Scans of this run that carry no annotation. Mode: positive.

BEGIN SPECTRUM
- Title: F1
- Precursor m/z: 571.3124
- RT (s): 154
• m/z 329.185 I 78
• m/z 243.135 I 244
• m/z 231.116 I 116
• m/z 230.115 I 999
• m/z 225.124 I 40
• m/z 216.144 I 40
• m/z 215.140 I 464
• m/z 213.088 I 128
• m/z 197.129 I 63
• m/z 133.061 I 60
END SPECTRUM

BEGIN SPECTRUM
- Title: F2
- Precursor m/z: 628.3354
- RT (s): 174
• m/z 401.206 I 89
• m/z 327.206 I 65
• m/z 303.140 I 149
• m/z 302.137 I 999
• m/z 229.139 I 55
• m/z 228.136 I 479
• m/z 211.109 I 59
• m/z 205.083 I 57
• m/z 200.141 I 63
• m/z 183.114 I 38
• m/z 155.082 I 133
• m/z 86.096 I 40
• m/z 70.065 I 31
END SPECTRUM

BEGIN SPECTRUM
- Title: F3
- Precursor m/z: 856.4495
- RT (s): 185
• m/z 856.450 I 249
• m/z 710.399 I 31
• m/z 709.394 I 71
• m/z 645.341 I 69
• m/z 644.338 I 349
• m/z 643.335 I 999
• m/z 611.329 I 39
• m/z 610.326 I 109
• m/z 497.283 I 63
• m/z 497.241 I 59
• m/z 496.281 I 229
• m/z 468.286 I 54
• m/z 398.215 I 100
• m/z 397.212 I 480
• m/z 369.217 I 156
• m/z 285.130 I 62
• m/z 284.126 I 475
• m/z 256.131 I 32
• m/z 214.120 I 46
• m/z 186.125 I 67
• m/z 155.083 I 44
END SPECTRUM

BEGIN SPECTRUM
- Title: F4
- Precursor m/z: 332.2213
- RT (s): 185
• m/z 245.188 I 47
• m/z 219.135 I 64
• m/z 201.125 I 39
• m/z 174.134 I 66
• m/z 173.129 I 999
• m/z 136.074 I 31
• m/z 132.103 I 110
• m/z 129.102 I 81
• m/z 128.108 I 84
• m/z 120.081 I 38
• m/z 110.072 I 94
• m/z 86.097 I 437
• m/z 84.080 I 35
END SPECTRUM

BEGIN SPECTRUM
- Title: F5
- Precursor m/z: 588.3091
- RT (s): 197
• m/z 588.309 I 262
• m/z 423.228 I 33
• m/z 392.186 I 118
• m/z 374.176 I 100
• m/z 327.177 I 116
• m/z 326.174 I 653
• m/z 308.164 I 33
• m/z 298.180 I 38
• m/z 264.145 I 167
• m/z 263.141 I 999
• m/z 229.121 I 41
• m/z 210.096 I 33
• m/z 209.094 I 221
• m/z 199.111 I 37
• m/z 198.133 I 88
• m/z 197.130 I 707
• m/z 181.099 I 163
• m/z 170.138 I 83
• m/z 169.135 I 864
• m/z 166.088 I 278
• m/z 120.082 I 76
• m/z 70.065 I 80
END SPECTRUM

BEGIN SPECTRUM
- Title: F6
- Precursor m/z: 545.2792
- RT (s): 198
• m/z 469.259 I 70
• m/z 442.215 I 85
• m/z 424.203 I 150
• m/z 418.270 I 100
• m/z 412.239 I 109
• m/z 341.166 I 92
• m/z 315.184 I 95
• m/z 298.158 I 70
• m/z 284.140 I 176
• m/z 266.115 I 59
• m/z 256.147 I 209
• m/z 203.087 I 201
• m/z 187.073 I 57
• m/z 176.094 I 71
• m/z 175.091 I 724
• m/z 173.131 I 83
• m/z 159.092 I 184
• m/z 155.082 I 225
• m/z 129.103 I 228
• m/z 128.090 I 67
• m/z 127.087 I 999
• m/z 104.053 I 120
END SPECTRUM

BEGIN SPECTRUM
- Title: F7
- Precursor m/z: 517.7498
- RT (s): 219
• m/z 399.228 I 65
• m/z 382.165 I 111
• m/z 293.184 I 78
• m/z 290.134 I 97
• m/z 289.126 I 242
• m/z 288.122 I 999
• m/z 274.141 I 85
• m/z 272.126 I 164
• m/z 260.125 I 59
• m/z 253.123 I 60
• m/z 215.140 I 63
• m/z 205.086 I 62
• m/z 197.128 I 68
• m/z 169.134 I 86
• m/z 168.101 I 83
• m/z 138.088 I 109
• m/z 136.075 I 110
• m/z 129.103 I 94
• m/z 123.043 I 72
• m/z 120.079 I 114
• m/z 110.071 I 88
• m/z 86.097 I 123
END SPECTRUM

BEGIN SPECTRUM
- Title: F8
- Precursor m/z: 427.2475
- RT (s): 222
• m/z 423.231 I 57
• m/z 365.191 I 67
• m/z 309.093 I 113
• m/z 308.169 I 95
• m/z 304.112 I 93
• m/z 303.110 I 261
• m/z 302.102 I 76
• m/z 293.029 I 55
• m/z 286.126 I 53
• m/z 252.108 I 67
• m/z 233.163 I 152
• m/z 195.086 I 134
• m/z 180.099 I 64
• m/z 167.090 I 102
• m/z 148.046 I 109
• m/z 147.042 I 999
• m/z 141.018 I 55
• m/z 121.081 I 99
• m/z 120.079 I 815
• m/z 119.048 I 66
• m/z 110.070 I 331
• m/z 86.095 I 105
END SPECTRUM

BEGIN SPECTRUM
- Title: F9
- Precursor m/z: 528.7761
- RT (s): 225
• m/z 496.273 I 89
• m/z 398.208 I 100
• m/z 397.204 I 365
• m/z 369.206 I 198
• m/z 300.152 I 83
• m/z 285.151 I 190
• m/z 285.123 I 154
• m/z 284.120 I 999
• m/z 256.127 I 137
• m/z 219.130 I 283
• m/z 214.113 I 94
• m/z 201.121 I 91
• m/z 186.120 I 638
• m/z 173.126 I 131
• m/z 172.069 I 159
• m/z 169.096 I 122
• m/z 155.079 I 243
• m/z 141.100 I 219
• m/z 132.100 I 235
• m/z 127.086 I 130
• m/z 120.079 I 80
• m/z 86.095 I 165
END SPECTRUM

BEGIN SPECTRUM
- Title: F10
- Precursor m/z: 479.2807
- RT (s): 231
• m/z 355.117 I 40
• m/z 354.115 I 224
• m/z 330.180 I 83
• m/z 245.185 I 121
• m/z 235.104 I 180
• m/z 217.095 I 164
• m/z 208.115 I 71
• m/z 207.110 I 393
• m/z 201.119 I 108
• m/z 189.099 I 43
• m/z 174.130 I 39
• m/z 173.126 I 481
• m/z 162.089 I 112
• m/z 159.089 I 37
• m/z 132.101 I 38
• m/z 129.100 I 38
• m/z 121.082 I 85
• m/z 120.079 I 999
• m/z 86.095 I 501
END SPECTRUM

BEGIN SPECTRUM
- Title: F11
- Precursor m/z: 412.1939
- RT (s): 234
• m/z 361.196 I 166
• m/z 344.166 I 74
• m/z 326.156 I 54
• m/z 309.131 I 43
• m/z 288.128 I 84
• m/z 287.110 I 92
• m/z 277.031 I 68
• m/z 270.119 I 41
• m/z 242.113 I 42
• m/z 188.067 I 66
• m/z 175.117 I 78
• m/z 165.015 I 49
• m/z 160.092 I 43
• m/z 159.089 I 233
• m/z 157.059 I 66
• m/z 153.015 I 48
• m/z 132.079 I 65
• m/z 130.064 I 80
• m/z 121.082 I 97
• m/z 120.079 I 999
• m/z 103.053 I 85
• m/z 102.055 I 41
END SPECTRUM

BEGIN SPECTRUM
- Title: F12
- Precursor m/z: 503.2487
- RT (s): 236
• m/z 366.166 I 88
• m/z 274.136 I 32
• m/z 273.129 I 175
• m/z 272.125 I 999
• m/z 260.126 I 74
• m/z 138.089 I 142
• m/z 107.047 I 48
END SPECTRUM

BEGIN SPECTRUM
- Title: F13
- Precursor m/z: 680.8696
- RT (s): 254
• m/z 672.311 I 51
• m/z 607.317 I 46
• m/z 559.234 I 37
• m/z 494.231 I 48
• m/z 462.227 I 37
• m/z 461.288 I 32
• m/z 445.194 I 39
• m/z 439.285 I 36
• m/z 435.187 I 33
• m/z 365.189 I 53
• m/z 342.233 I 34
• m/z 316.147 I 55
• m/z 251.147 I 84
• m/z 230.155 I 137
• m/z 229.152 I 999
• m/z 223.152 I 34
• m/z 218.081 I 32
• m/z 217.080 I 152
• m/z 189.084 I 88
• m/z 171.073 I 68
• m/z 110.070 I 88
• m/z 70.065 I 68
END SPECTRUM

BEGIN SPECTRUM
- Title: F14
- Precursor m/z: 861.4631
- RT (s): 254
• m/z 812.465 I 182
• m/z 811.457 I 399
• m/z 793.445 I 136
• m/z 783.467 I 79
• m/z 780.384 I 78
• m/z 699.384 I 76
• m/z 698.373 I 236
• m/z 680.357 I 107
• m/z 589.311 I 75
• m/z 588.302 I 410
• m/z 587.297 I 999
• m/z 585.290 I 92
• m/z 456.207 I 286
• m/z 428.212 I 102
• m/z 385.169 I 290
• m/z 372.222 I 78
• m/z 367.159 I 110
• m/z 339.166 I 96
• m/z 325.180 I 76
• m/z 256.128 I 192
• m/z 238.117 I 120
• m/z 212.103 I 82
END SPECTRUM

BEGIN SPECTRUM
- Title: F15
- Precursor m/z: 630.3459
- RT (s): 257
• m/z 571.266 I 75
• m/z 518.247 I 48
• m/z 494.230 I 66
• m/z 478.274 I 60
• m/z 466.240 I 46
• m/z 458.184 I 79
• m/z 365.189 I 76
• m/z 344.138 I 41
• m/z 332.162 I 45
• m/z 251.145 I 57
• m/z 230.155 I 100
• m/z 229.152 I 999
• m/z 215.101 I 109
• m/z 211.142 I 62
• m/z 209.013 I 51
• m/z 187.105 I 258
• m/z 183.146 I 62
• m/z 120.080 I 161
• m/z 118.087 I 44
• m/z 110.068 I 154
• m/z 70.061 I 81
END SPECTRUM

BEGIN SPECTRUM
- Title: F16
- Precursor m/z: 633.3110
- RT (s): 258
• m/z 607.316 I 111
• m/z 571.267 I 83
• m/z 494.229 I 139
• m/z 458.183 I 160
• m/z 439.281 I 65
• m/z 371.223 I 63
• m/z 353.253 I 62
• m/z 344.143 I 125
• m/z 279.148 I 67
• m/z 251.143 I 106
• m/z 244.094 I 129
• m/z 230.152 I 139
• m/z 229.152 I 999
• m/z 223.156 I 65
• m/z 216.104 I 77
• m/z 187.104 I 400
• m/z 183.148 I 89
• m/z 142.087 I 65
• m/z 136.073 I 74
• m/z 120.079 I 105
• m/z 110.070 I 194
• m/z 70.065 I 86
END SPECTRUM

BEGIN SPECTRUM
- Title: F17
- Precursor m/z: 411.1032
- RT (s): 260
• m/z 386.030 I 77
• m/z 368.019 I 83
• m/z 365.050 I 57
• m/z 364.016 I 164
• m/z 363.013 I 999
• m/z 346.004 I 64
• m/z 345.001 I 335
• m/z 326.990 I 62
• m/z 301.072 I 56
• m/z 293.030 I 166
• m/z 290.134 I 56
• m/z 289.068 I 225
• m/z 273.067 I 55
• m/z 244.971 I 322
• m/z 226.960 I 104
• m/z 183.028 I 57
• m/z 168.101 I 165
• m/z 165.016 I 320
• m/z 163.037 I 68
• m/z 153.015 I 93
• m/z 147.043 I 89
• m/z 123.042 I 124
END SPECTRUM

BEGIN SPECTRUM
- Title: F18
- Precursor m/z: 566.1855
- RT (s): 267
• m/z 543.189 I 35
• m/z 458.115 I 60
• m/z 457.113 I 179
• m/z 451.116 I 160
• m/z 445.225 I 40
• m/z 423.138 I 96
• m/z 267.084 I 58
• m/z 147.063 I 45
• m/z 129.052 I 69
• m/z 118.071 I 58
• m/z 117.068 I 999
• m/z 115.052 I 99
• m/z 105.032 I 60
• m/z 85.027 I 58
END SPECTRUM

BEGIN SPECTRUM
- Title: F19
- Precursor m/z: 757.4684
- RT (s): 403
• m/z 757.466 I 999
• m/z 756.405 I 12
END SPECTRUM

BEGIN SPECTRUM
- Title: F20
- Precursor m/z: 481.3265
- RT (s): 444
• m/z 481.327 I 999
• m/z 187.036 I 111
• m/z 149.095 I 55
END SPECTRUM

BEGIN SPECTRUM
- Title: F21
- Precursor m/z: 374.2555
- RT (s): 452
• m/z 356.217 I 33
• m/z 355.211 I 143
• m/z 338.207 I 143
• m/z 337.203 I 999
• m/z 319.195 I 191
• m/z 263.234 I 90
• m/z 245.226 I 43
• m/z 243.143 I 47
• m/z 223.046 I 81
• m/z 206.124 I 51
• m/z 197.117 I 58
• m/z 175.146 I 37
• m/z 167.021 I 192
• m/z 149.010 I 405
• m/z 131.000 I 329
• m/z 121.100 I 43
• m/z 121.031 I 35
• m/z 112.026 I 122
• m/z 109.099 I 53
• m/z 95.084 I 70
• m/z 93.069 I 34
• m/z 81.070 I 36
END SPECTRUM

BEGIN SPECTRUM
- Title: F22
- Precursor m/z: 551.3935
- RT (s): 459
• m/z 393.229 I 63
• m/z 375.259 I 149
• m/z 374.758 I 470
• m/z 374.256 I 999
• m/z 355.213 I 101
• m/z 338.208 I 131
• m/z 337.272 I 74
• m/z 337.203 I 703
• m/z 320.194 I 36
• m/z 319.194 I 105
• m/z 263.237 I 69
• m/z 243.141 I 150
• m/z 223.047 I 32
• m/z 206.122 I 311
• m/z 197.118 I 213
• m/z 167.022 I 106
• m/z 149.011 I 207
• m/z 131.000 I 118
• m/z 123.115 I 35
• m/z 95.084 I 45
END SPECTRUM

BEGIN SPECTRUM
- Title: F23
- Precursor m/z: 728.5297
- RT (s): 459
• m/z 378.268 I 161
• m/z 377.264 I 999
• m/z 375.260 I 91
• m/z 374.758 I 297
• m/z 374.256 I 582
• m/z 337.204 I 51
• m/z 243.141 I 48
• m/z 206.123 I 51
• m/z 197.118 I 48
END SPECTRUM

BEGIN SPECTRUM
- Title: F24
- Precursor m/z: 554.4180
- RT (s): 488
• m/z 413.259 I 51
• m/z 396.249 I 42
• m/z 395.246 I 40
• m/z 377.278 I 97
• m/z 376.773 I 455
• m/z 376.273 I 999
• m/z 358.233 I 90
• m/z 357.229 I 239
• m/z 340.318 I 52
• m/z 340.226 I 94
• m/z 339.288 I 42
• m/z 339.218 I 381
• m/z 321.215 I 56
• m/z 283.264 I 46
• m/z 244.147 I 195
• m/z 223.045 I 72
• m/z 207.131 I 102
• m/z 167.020 I 54
• m/z 149.011 I 44
• m/z 130.998 I 57
• m/z 121.100 I 44
• m/z 112.027 I 70
END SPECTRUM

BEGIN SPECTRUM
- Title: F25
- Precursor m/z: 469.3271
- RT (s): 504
• m/z 469.326 I 263
• m/z 205.044 I 57
• m/z 188.037 I 125
• m/z 187.035 I 999
END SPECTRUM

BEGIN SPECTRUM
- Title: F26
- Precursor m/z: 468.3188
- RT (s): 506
• m/z 468.318 I 999
• m/z 320.261 I 58
• m/z 319.259 I 226
• m/z 213.082 I 52
• m/z 187.034 I 248
• m/z 172.049 I 97
END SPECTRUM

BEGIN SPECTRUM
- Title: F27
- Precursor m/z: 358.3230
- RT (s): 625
• m/z 344.303 I 32
• m/z 343.298 I 133
• m/z 274.225 I 31
• m/z 273.222 I 119
• m/z 220.176 I 109
• m/z 219.173 I 999
• m/z 217.159 I 44
• m/z 205.158 I 68
• m/z 203.143 I 173
• m/z 163.110 I 37
• m/z 161.097 I 52
END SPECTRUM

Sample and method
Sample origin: Mus musculus
Acquired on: impact
Study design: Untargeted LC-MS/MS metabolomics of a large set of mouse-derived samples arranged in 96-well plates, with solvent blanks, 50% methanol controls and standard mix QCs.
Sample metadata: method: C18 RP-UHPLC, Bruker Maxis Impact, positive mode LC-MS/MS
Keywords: GNPS, Metabolomics, mus musculus
